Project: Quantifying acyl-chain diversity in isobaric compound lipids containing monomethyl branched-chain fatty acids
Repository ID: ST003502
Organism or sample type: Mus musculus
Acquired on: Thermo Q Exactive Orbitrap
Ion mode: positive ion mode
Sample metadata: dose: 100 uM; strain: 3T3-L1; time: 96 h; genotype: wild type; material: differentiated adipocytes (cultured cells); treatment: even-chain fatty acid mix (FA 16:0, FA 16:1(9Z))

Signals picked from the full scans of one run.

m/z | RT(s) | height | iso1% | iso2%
760.5856 | 133 | 5.8e5 | 42 | 13
732.5543 | 140 | 6.3e5 | 43 | 18
760.5855 | 140 | 4.4e5 | 46 | 14
288.9218 | 141 | 4.5e5 | 4 | -
226.9513 | 144 | 5.4e5 | - | -
239.1487 | 146 | 1.5e6 | 12 | -
344.2275 | 146 | 8.7e5 | - | -
327.2009 | 146 | 5.7e5 | 11 | -
518.3537 | 146 | 5.1e5 | - | -
372.2588 | 147 | 5.6e5 | 18 | -
576.3951 | 147 | 5.4e5 | - | -
416.2851 | 147 | 4.7e5 | - | -
300.2013 | 147 | 4.3e5 | - | -
283.1748 | 148 | 1.1e6 | 13 | -
476.3063 | 148 | 8.3e5 | 23 | -
474.3270 | 148 | 6.0e5 | 29 | -
311.2060 | 148 | 6.0e5 | 14 | -
504.3011 | 148 | 5.2e5 | 22 | -
333.2144 | 148 | 4.5e5 | 17 | -
620.4213 | 148 | 4.2e5 | - | -
678.4625 | 148 | 3.8e5 | - | -
432.2800 | 149 | 1.1e6 | 20 | -
488.3425 | 149 | 9.0e5 | 22 | -
430.3007 | 149 | 8.2e5 | 22 | -
532.3689 | 149 | 7.3e5 | 26 | -
520.3327 | 149 | 5.5e5 | 26 | -
386.2744 | 150 | 8.5e5 | 19 | -
328.2324 | 150 | 5.1e5 | 14 | -
241.2033 | 151 | 4.1e6 | 29 | -
481.3997 | 151 | 1.1e6 | 33 | -
388.2537 | 151 | 1.1e6 | 19 | -
342.2635 | 151 | 5.4e5 | 19 | -
217.1044 | 151 | 5.1e5 | - | -
267.1799 | 152 | 6.7e5 | - | -
261.1306 | 152 | 4.5e5 | - | -
320.2945 | 152 | 1.9e6 | 22 | -
245.1356 | 153 | 4.3e5 | - | -
455.1884 | 154 | 4.0e5 | - | -
325.2271 | 156 | 8.5e5 | 29 | -
353.1449 | 156 | 5.8e5 | 30 | -
